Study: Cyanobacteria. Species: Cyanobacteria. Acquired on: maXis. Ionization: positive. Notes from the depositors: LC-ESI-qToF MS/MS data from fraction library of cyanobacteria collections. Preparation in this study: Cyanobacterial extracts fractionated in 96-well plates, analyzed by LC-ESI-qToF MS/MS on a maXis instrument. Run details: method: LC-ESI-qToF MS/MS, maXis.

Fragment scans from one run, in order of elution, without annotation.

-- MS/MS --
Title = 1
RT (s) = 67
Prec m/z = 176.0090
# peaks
[137.002,100]
[97.994,99]
[107.000,86]
[116.003,74]
[146.006,58]
[101.004,37]
[99.990,23]
[137.998,21]
[98.992,20]
[90.985,18]
[107.996,16]
[138.995,11]
[106.975,10]
[62.902,9]
[117.010,9]
[147.001,8]
[140.010,8]
[125.010,8]

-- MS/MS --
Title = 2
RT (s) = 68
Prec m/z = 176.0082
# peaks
[97.994,100]
[137.001,87]
[106.999,71]
[116.003,39]
[146.006,30]
[101.004,28]
[137.996,16]
[108.000,14]
[98.991,13]
[117.006,12]
[158.116,12]
[140.009,10]
[114.988,9]
[139.002,9]
[118.004,8]
[147.006,7]
[108.998,7]
[110.989,7]

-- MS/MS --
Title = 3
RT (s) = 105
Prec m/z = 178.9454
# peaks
[101.003,100]
[98.991,13]
[138.003,13]
[162.973,11]
[102.997,9]
[139.989,8]
[148.001,8]
[147.000,7]
[97.993,7]
[101.094,7]
[107.996,7]
[116.005,7]
[140.992,7]
[170.936,7]
[175.973,7]
[97.975,7]
[136.975,7]
[140.006,7]

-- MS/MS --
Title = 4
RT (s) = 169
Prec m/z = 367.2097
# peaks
[367.207,100]
[365.191,14]
[347.183,8]
[209.116,6]
[225.119,5]
[350.191,5]
[219.119,5]
[321.164,5]
[159.075,4]
[271.159,4]
[307.144,4]
[189.123,4]
[257.153,4]
[327.047,4]
[291.151,4]
[238.097,4]
[147.114,4]
[223.129,4]

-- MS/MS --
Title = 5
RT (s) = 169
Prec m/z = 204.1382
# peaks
[204.135,100]
[162.090,47]
[162.974,26]
[144.081,24]
[107.072,19]
[132.079,19]
[106.997,13]
[145.072,12]
[161.092,12]
[174.083,12]
[95.046,12]
[135.023,11]
[145.100,11]
[193.060,11]
[180.988,10]
[138.067,10]
[147.078,10]
[160.080,10]

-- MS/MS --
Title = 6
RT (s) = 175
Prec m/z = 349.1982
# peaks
[349.196,100]
[347.182,53]
[179.101,20]
[205.084,19]
[329.141,18]
[329.178,17]
[165.090,17]
[331.187,16]
[249.187,15]
[315.164,13]
[142.076,12]
[315.194,12]
[131.087,12]
[233.101,12]
[243.108,12]
[263.329,12]
[162.099,11]
[193.093,11]

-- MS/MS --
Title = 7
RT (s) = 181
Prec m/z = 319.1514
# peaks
[319.152,100]
[241.103,33]
[162.973,28]
[317.172,19]
[317.140,15]
[299.202,14]
[137.094,14]
[240.984,13]
[149.100,12]
[277.135,12]
[110.071,12]
[239.195,11]
[188.101,11]
[241.134,10]
[317.088,10]
[135.086,10]
[235.178,10]
[124.082,10]

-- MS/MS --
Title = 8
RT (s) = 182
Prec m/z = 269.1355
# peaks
[269.136,100]
[249.145,20]
[251.201,9]
[267.118,8]
[190.130,8]
[132.040,8]
[267.157,7]
[229.218,7]
[97.073,7]
[193.117,7]
[185.143,6]
[135.037,6]
[166.064,6]
[165.087,6]
[194.974,6]
[179.039,6]
[123.011,5]
[137.059,5]

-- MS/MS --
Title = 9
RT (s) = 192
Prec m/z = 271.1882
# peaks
[271.187,100]
[269.134,13]
[192.135,5]
[209.112,3]
[214.125,3]
[197.105,3]
[253.141,3]
[252.197,2]
[171.136,2]
[159.075,2]
[175.079,2]
[220.208,2]
[145.100,2]
[183.073,2]
[107.086,2]
[251.160,2]
[179.087,2]
[269.292,2]

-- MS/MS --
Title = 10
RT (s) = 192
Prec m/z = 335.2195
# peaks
[335.216,100]
[333.163,17]
[203.103,13]
[219.098,11]
[333.199,10]
[177.084,10]
[317.201,9]
[145.105,9]
[299.197,9]
[162.053,9]
[291.121,8]
[221.144,8]
[315.194,7]
[189.063,7]
[237.067,7]
[91.872,7]
[257.154,7]
[319.221,7]

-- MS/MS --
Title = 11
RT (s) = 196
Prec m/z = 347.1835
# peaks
[347.181,100]
[207.098,4]
[189.084,4]
[303.155,4]
[269.131,3]
[331.182,3]
[163.073,3]
[333.198,3]
[201.111,3]
[260.138,3]
[229.116,2]
[115.101,2]
[332.191,2]
[345.164,2]
[249.117,2]
[309.174,2]
[312.052,2]
[197.093,2]

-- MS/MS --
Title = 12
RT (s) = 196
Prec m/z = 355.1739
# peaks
[355.173,100]
[251.125,12]
[261.183,8]
[259.205,7]
[105.066,7]
[227.091,7]
[339.194,7]
[353.173,7]
[61.999,6]
[241.194,6]
[277.139,6]
[121.103,5]
[289.182,5]
[246.090,5]
[346.141,5]
[221.166,5]
[207.141,5]
[273.142,5]

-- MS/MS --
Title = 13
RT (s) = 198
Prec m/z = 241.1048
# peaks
[241.103,100]
[221.151,39]
[162.973,34]
[211.063,17]
[179.138,16]
[139.007,14]
[121.096,12]
[161.031,11]
[105.068,11]
[149.090,11]
[223.189,11]
[167.034,10]
[237.070,10]
[133.098,10]
[153.056,10]
[236.078,10]
[109.098,9]
[119.085,9]

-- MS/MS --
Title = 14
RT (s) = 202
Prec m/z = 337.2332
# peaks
[335.217,100]
[337.235,28]
[279.094,11]
[107.047,10]
[215.061,10]
[151.041,9]
[259.177,9]
[109.066,9]
[297.141,9]
[318.157,9]
[216.019,8]
[293.243,8]
[147.077,8]
[160.081,8]
[166.071,8]
[181.060,8]
[191.069,8]
[309.123,8]

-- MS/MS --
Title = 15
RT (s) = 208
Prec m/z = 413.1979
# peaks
[413.195,100]
[317.207,48]
[253.087,31]
[411.167,18]
[333.208,13]
[315.194,13]
[318.216,12]
[93.066,11]
[247.129,11]
[395.193,11]
[180.956,10]
[180.089,10]
[377.171,10]
[335.158,9]
[173.081,9]
[133.101,9]
[181.121,9]
[241.091,9]

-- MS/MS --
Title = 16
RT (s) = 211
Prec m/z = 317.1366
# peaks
[317.135,100]
[315.226,13]
[315.192,11]
[237.184,10]
[143.084,7]
[223.166,6]
[129.071,6]
[279.175,6]
[135.081,6]
[207.138,5]
[215.145,5]
[241.103,5]
[173.092,5]
[209.130,5]
[251.183,5]
[239.157,5]
[161.127,5]
[301.203,5]

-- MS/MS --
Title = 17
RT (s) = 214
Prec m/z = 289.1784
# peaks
[289.176,100]
[251.200,17]
[271.166,15]
[145.098,14]
[239.090,12]
[109.100,12]
[147.078,11]
[157.107,11]
[160.085,11]
[245.201,11]
[273.163,10]
[247.763,10]
[213.133,10]
[187.152,10]
[189.086,10]
[105.053,9]
[128.061,9]
[143.112,9]

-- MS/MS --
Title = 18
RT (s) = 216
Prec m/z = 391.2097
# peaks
[247.130,100]
[233.116,56]
[391.209,53]
[191.067,51]
[345.165,43]
[303.121,33]
[357.202,23]
[285.143,19]
[287.160,18]
[389.192,16]
[201.089,14]
[245.115,14]
[311.222,13]
[205.081,13]
[151.035,13]
[327.155,12]
[343.156,12]
[193.084,11]

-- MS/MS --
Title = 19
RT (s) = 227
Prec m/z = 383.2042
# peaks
[383.202,100]
[259.128,21]
[245.111,18]
[287.159,17]
[305.171,16]
[381.205,13]
[241.049,11]
[381.266,11]
[288.169,10]
[241.104,10]
[309.150,9]
[303.151,9]
[178.095,9]
[303.119,8]
[129.070,7]
[211.084,7]
[295.122,7]
[157.083,7]

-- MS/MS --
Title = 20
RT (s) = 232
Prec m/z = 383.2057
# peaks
[383.205,100]
[305.172,29]
[306.173,16]
[381.205,13]
[105.071,9]
[219.103,9]
[265.137,8]
[288.193,7]
[250.024,7]
[344.186,7]
[283.117,6]
[139.110,6]
[145.103,6]
[287.103,6]
[287.162,6]
[257.107,6]
[255.123,6]
[133.103,6]

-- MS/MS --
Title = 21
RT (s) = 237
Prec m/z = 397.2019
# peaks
[397.202,100]
[303.128,15]
[321.136,14]
[267.144,14]
[395.171,11]
[318.212,11]
[95.087,10]
[146.087,10]
[349.204,10]
[343.146,9]
[279.928,9]
[178.095,9]
[175.001,8]
[189.113,8]
[131.011,8]
[183.037,8]
[348.189,8]
[149.095,8]

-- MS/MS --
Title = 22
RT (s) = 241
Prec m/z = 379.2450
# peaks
[379.244,100]
[377.226,41]
[289.176,18]
[321.141,17]
[135.082,15]
[342.215,14]
[271.166,13]
[319.109,12]
[343.149,12]
[109.063,11]
[166.094,11]
[301.140,10]
[292.133,10]
[211.066,10]
[305.179,10]
[377.032,10]
[224.154,10]
[307.198,10]

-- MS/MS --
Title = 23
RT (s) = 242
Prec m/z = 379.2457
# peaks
[379.242,100]
[377.235,45]
[169.101,15]
[303.131,11]
[296.205,10]
[247.178,10]
[203.020,10]
[159.118,10]
[169.015,10]
[217.129,10]
[165.128,9]
[305.175,9]
[350.164,9]
[171.110,9]
[201.051,9]
[326.141,9]
[210.122,9]
[265.965,9]

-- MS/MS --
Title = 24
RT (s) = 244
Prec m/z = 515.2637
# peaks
[515.261,100]
[173.073,9]
[513.349,9]
[277.148,7]
[383.674,6]
[297.148,6]
[253.057,6]
[197.044,6]
[245.086,6]
[428.970,6]
[325.077,5]
[496.107,5]
[437.183,5]
[481.293,5]
[165.021,5]
[315.153,5]
[141.018,5]
[301.168,5]

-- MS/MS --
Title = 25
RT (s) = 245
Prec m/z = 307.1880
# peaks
[206.127,100]
[307.187,29]
[165.051,18]
[305.156,17]
[291.194,13]
[287.204,13]
[147.076,11]
[207.132,9]
[107.045,8]
[187.112,8]
[289.218,8]
[261.144,8]
[289.140,7]
[287.145,7]
[185.075,7]
[287.234,7]
[245.188,7]
[118.014,6]

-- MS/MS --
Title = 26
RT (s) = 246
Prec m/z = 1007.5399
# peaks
[515.262,100]
[516.266,39]
[517.267,12]
[159.017,7]
[212.088,6]
[593.271,6]
[759.784,6]
[237.183,5]
[381.190,5]
[279.156,5]
[515.202,5]
[554.162,5]
[702.423,5]
[344.138,5]
[637.386,5]
[275.048,5]
[375.133,4]
[514.236,4]

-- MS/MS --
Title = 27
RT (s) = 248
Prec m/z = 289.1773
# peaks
[289.177,100]
[287.161,33]
[273.218,18]
[271.171,12]
[203.178,10]
[158.115,9]
[242.082,7]
[209.989,7]
[238.172,7]
[266.117,7]
[275.116,7]
[249.188,7]
[211.065,6]
[287.201,6]
[173.124,6]
[49.008,6]
[133.069,6]
[169.093,6]

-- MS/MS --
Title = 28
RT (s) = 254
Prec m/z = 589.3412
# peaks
[307.188,100]
[308.189,22]
[207.099,15]
[261.144,11]
[247.133,11]
[178.095,10]
[305.141,9]
[289.179,9]
[135.076,8]
[219.098,7]
[323.152,7]
[309.198,5]

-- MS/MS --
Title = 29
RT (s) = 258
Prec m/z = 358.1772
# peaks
[358.176,100]
[356.282,19]
[129.070,12]
[229.154,12]
[301.687,11]
[324.205,10]
[253.200,9]
[251.048,9]
[192.152,9]
[123.081,9]
[297.182,9]
[117.063,8]
[168.093,8]
[201.093,8]
[259.135,8]
[178.076,8]
[185.051,8]
[310.226,8]

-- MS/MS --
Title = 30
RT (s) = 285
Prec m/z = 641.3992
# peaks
[333.202,100]
[355.184,39]
[246.159,25]
[334.207,22]
[331.182,15]
[257.110,13]
[227.098,13]
[285.139,11]
[205.081,10]
[286.140,10]
[356.187,10]
[128.953,10]
[331.153,10]
[267.128,9]
[268.142,9]
[231.095,9]
[275.164,8]
[442.225,8]

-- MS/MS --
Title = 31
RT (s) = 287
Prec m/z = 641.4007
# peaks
[333.203,100]
[355.184,79]
[246.158,35]
[331.180,15]
[313.183,13]
[356.189,12]
[334.205,12]
[247.159,11]
[332.191,10]
[227.101,8]
[278.150,8]
[187.071,8]
[268.140,7]
[287.160,7]
[329.162,7]
[359.220,6]
[267.136,6]
[309.137,6]

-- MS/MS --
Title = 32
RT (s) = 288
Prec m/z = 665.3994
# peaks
[355.182,100]
[268.141,27]
[356.190,23]
[227.101,14]
[269.149,12]
[337.178,11]
[377.166,10]
[267.134,9]
[309.142,9]
[338.179,9]
[359.215,8]
[349.234,7]
[323.173,7]
[349.185,7]
[145.021,7]
[299.117,7]
[403.246,6]
[290.184,6]

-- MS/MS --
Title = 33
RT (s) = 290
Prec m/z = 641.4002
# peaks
[333.203,100]
[355.185,27]
[334.206,22]
[246.159,19]
[331.182,9]
[287.160,8]
[315.191,7]
[207.099,5]
[356.189,4]
[205.119,4]

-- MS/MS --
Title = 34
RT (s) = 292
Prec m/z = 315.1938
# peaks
[315.193,100]
[121.102,5]
[313.177,5]
[223.064,3]
[229.070,3]
[277.210,3]
[187.987,3]
[91.055,3]
[117.071,3]
[157.101,3]
[227.155,3]
[249.182,3]
[289.151,3]
[119.022,3]
[235.174,3]
[119.083,3]
[151.041,3]
[281.205,3]

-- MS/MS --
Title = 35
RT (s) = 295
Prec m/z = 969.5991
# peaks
[331.158,100]
[349.169,83]
[291.126,29]
[355.185,27]
[641.374,20]
[332.160,20]
[367.179,17]
[350.173,17]
[665.401,16]
[659.378,15]
[543.296,15]
[583.329,13]
[309.136,12]
[623.360,11]
[503.264,11]
[251.095,9]
[663.379,9]
[660.388,9]

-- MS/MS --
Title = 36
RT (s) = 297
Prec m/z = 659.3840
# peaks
[331.156,100]
[349.169,51]
[347.134,36]
[291.128,26]
[223.064,24]
[347.216,24]
[364.133,23]
[349.133,22]
[251.096,22]
[315.201,22]
[333.204,21]
[211.060,21]
[309.134,21]
[657.342,20]
[365.134,19]
[229.080,19]
[225.077,19]
[355.181,18]

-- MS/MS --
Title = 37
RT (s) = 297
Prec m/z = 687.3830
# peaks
[379.185,100]
[377.227,64]
[275.194,30]
[333.204,20]
[251.099,20]
[309.146,17]
[355.181,14]
[345.103,14]
[357.208,14]
[376.216,13]
[381.199,13]
[349.174,12]
[373.172,11]
[255.715,11]
[687.379,11]
[230.085,11]
[304.150,11]
[338.103,11]

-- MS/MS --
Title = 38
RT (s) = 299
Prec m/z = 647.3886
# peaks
[333.202,100]
[334.205,61]
[247.127,33]
[248.131,21]
[207.098,20]
[335.208,15]
[341.210,14]
[315.191,12]
[361.234,12]
[316.191,11]
[337.173,10]
[287.161,9]
[206.125,9]
[288.165,7]
[317.194,5]
[133.061,4]
[234.144,4]
[224.134,4]

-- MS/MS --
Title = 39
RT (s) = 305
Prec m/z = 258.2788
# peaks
[258.278,100]
[179.071,19]
[131.085,17]
[242.160,17]
[180.140,14]
[239.208,12]
[230.092,12]
[159.120,11]
[105.068,11]
[119.087,11]
[132.088,10]
[133.104,10]
[195.115,10]
[143.082,10]
[145.104,10]
[153.051,10]
[239.935,10]
[95.085,9]

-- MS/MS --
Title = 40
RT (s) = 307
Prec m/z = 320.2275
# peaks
[320.226,100]
[147.117,39]
[318.238,38]
[183.110,33]
[173.110,32]
[181.090,32]
[301.212,30]
[107.085,29]
[244.177,29]
[136.936,28]
[218.128,28]
[257.194,28]
[263.139,26]
[91.057,25]
[120.088,25]
[176.989,24]
[225.174,24]
[237.132,24]

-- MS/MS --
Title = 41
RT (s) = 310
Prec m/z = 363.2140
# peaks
[361.234,100]
[363.212,44]
[301.200,9]
[279.239,8]
[107.086,7]
[143.084,7]
[151.146,7]
[307.118,7]
[250.037,7]
[323.178,7]
[217.124,7]
[225.093,7]
[109.100,7]
[171.113,6]
[176.116,6]
[243.167,6]
[109.025,6]
[243.062,6]

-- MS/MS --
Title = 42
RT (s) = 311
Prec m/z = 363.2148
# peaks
[361.234,100]
[363.212,46]
[201.042,5]
[169.098,5]
[360.225,4]

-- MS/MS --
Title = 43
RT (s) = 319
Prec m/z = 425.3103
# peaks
[309.173,100]
[425.306,63]
[290.198,35]
[253.214,27]
[416.300,26]
[299.207,24]
[310.179,22]
[416.807,18]
[417.305,17]
[235.204,15]
[279.161,14]
[327.183,14]
[299.706,14]
[225.220,13]
[155.088,13]
[236.206,12]
[407.302,12]
[137.131,11]

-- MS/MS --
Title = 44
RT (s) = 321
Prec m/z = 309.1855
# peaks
[290.199,100]
[299.205,86]
[290.700,39]
[299.709,27]
[291.160,20]
[179.067,19]
[262.171,11]
[153.022,10]
[279.165,10]
[137.132,8]
[249.115,8]
[239.150,7]
[229.028,7]
[246.152,7]
[120.053,6]
[290.330,6]
[111.065,6]
[250.153,6]

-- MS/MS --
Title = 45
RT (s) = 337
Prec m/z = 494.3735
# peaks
[336.239,100]
[336.742,66]
[318.231,18]
[309.175,18]
[327.234,16]
[318.734,14]
[337.241,10]
[248.155,8]
[327.733,8]
[479.308,8]
[178.113,8]
[327.184,7]
[325.185,7]
[313.224,6]
[337.193,6]
[325.721,6]
[309.222,5]
[237.179,5]

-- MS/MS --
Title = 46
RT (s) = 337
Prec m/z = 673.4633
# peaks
[339.250,100]
[357.200,26]
[340.254,14]
[359.215,11]
[335.218,10]
[358.206,9]
[339.190,5]

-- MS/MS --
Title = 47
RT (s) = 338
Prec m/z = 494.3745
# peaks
[336.242,100]
[336.742,54]
[318.230,22]
[309.170,16]
[327.233,16]
[337.241,9]
[337.748,9]
[338.241,8]
[318.734,7]
[327.180,6]
[235.207,6]
[327.737,6]
[178.110,5]
[293.142,5]
[307.160,4]
[309.225,4]

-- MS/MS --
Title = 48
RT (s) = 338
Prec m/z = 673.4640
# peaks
[339.250,100]
[357.201,23]
[340.252,22]
[359.218,13]
[335.218,9]
[358.206,7]
[363.252,6]
[360.222,5]

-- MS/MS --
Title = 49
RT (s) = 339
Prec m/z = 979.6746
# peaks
[667.446,100]
[333.172,74]
[293.141,69]
[357.199,61]
[351.183,53]
[311.152,41]
[668.445,34]
[669.433,32]
[334.178,17]
[649.432,16]
[663.411,15]
[294.146,14]
[369.194,14]
[609.403,13]
[339.189,13]
[309.174,12]
[269.107,12]
[664.414,11]

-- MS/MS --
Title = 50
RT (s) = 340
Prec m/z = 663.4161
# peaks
[333.173,100]
[336.242,94]
[351.186,91]
[311.151,73]
[293.139,65]
[336.745,49]
[327.735,41]
[339.247,36]
[337.241,32]
[318.734,30]
[344.227,27]
[494.375,25]
[281.244,24]
[349.152,23]
[352.192,21]
[318.230,21]
[327.238,20]
[334.177,19]

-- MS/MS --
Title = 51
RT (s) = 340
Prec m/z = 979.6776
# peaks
[293.142,100]
[667.444,82]
[333.173,77]
[357.201,72]
[351.183,56]
[311.153,35]
[668.447,33]
[669.433,32]
[663.414,27]
[664.416,22]
[358.204,20]
[334.175,18]
[649.435,17]
[294.145,16]
[670.434,14]
[339.191,13]
[665.417,11]
[369.193,11]

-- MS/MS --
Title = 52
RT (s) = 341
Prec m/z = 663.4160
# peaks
[333.173,100]
[293.142,97]
[351.182,70]
[311.154,69]
[339.250,51]
[369.196,30]
[349.143,29]
[336.237,28]
[315.161,26]
[367.155,26]
[352.196,22]
[357.203,20]
[294.146,20]
[349.234,20]
[209.082,19]
[340.258,17]
[275.128,17]
[309.133,17]

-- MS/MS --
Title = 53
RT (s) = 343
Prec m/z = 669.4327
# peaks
[357.201,100]
[359.218,93]
[335.218,52]
[360.221,28]
[311.158,26]
[358.204,23]
[313.175,13]
[339.190,11]
[341.208,11]
[289.176,11]
[336.222,6]
[312.161,5]
[270.156,5]
[229.078,5]
[233.114,5]
[342.211,5]

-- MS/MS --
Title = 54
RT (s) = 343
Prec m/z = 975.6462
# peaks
[333.173,100]
[663.413,80]
[293.141,80]
[351.183,69]
[311.152,33]
[664.415,28]
[357.200,25]
[369.194,24]
[334.176,17]
[352.187,16]
[367.180,13]
[294.143,12]
[669.430,11]
[349.168,11]
[645.401,10]
[667.444,9]
[665.422,8]
[312.157,8]

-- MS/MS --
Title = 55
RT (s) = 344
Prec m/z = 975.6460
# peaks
[333.173,100]
[351.182,81]
[663.412,78]
[293.142,69]
[357.199,39]
[311.152,37]
[669.425,36]
[334.174,30]
[369.194,29]
[664.415,27]
[352.187,26]
[223.064,22]
[211.064,22]
[645.402,21]
[294.144,21]
[339.188,16]
[646.414,15]
[370.205,13]

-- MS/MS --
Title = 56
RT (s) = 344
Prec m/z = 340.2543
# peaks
[340.253,100]
[325.215,29]
[277.224,21]
[245.170,21]
[111.079,18]
[229.086,18]
[289.137,18]
[205.160,17]
[225.165,17]
[163.147,17]
[217.126,17]
[219.146,17]
[173.139,17]
[254.113,17]
[235.174,16]
[269.193,16]
[161.130,16]
[171.115,15]

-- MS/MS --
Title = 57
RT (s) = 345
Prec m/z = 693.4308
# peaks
[359.220,100]
[381.200,94]
[233.113,43]
[360.217,36]
[383.223,24]
[693.430,19]
[229.081,19]
[240.108,15]
[335.156,14]
[358.192,13]
[341.208,13]
[313.179,13]
[311.156,12]
[317.140,12]
[339.182,12]
[255.099,10]
[124.990,10]
[193.083,10]

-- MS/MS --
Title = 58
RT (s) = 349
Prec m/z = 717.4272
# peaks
[381.202,100]
[383.218,36]
[359.219,19]
[365.216,19]
[384.222,17]
[382.208,15]
[363.184,14]
[211.070,13]
[336.164,12]
[283.125,10]
[379.183,10]
[337.174,9]
[335.157,9]
[145.105,9]
[331.193,9]
[603.365,8]
[240.966,8]
[391.184,8]

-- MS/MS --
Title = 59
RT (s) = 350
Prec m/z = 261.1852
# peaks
[261.184,100]
[243.170,27]
[179.104,18]
[201.163,16]
[161.092,14]
[226.170,13]
[133.104,12]
[243.199,12]
[259.279,10]
[225.161,10]
[173.126,9]
[201.122,9]
[151.110,9]
[259.100,9]
[177.127,9]
[193.102,9]
[225.109,8]
[105.078,8]

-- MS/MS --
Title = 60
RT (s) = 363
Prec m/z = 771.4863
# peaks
[771.483,100]
[183.126,12]
[438.191,11]
[175.119,10]
[333.249,9]
[293.209,9]
[409.299,9]
[544.730,9]
[307.097,9]
[299.100,8]
[437.216,8]
[499.157,8]
[320.183,8]
[728.659,7]
[434.292,7]
[413.194,7]
[421.251,7]
[768.565,7]
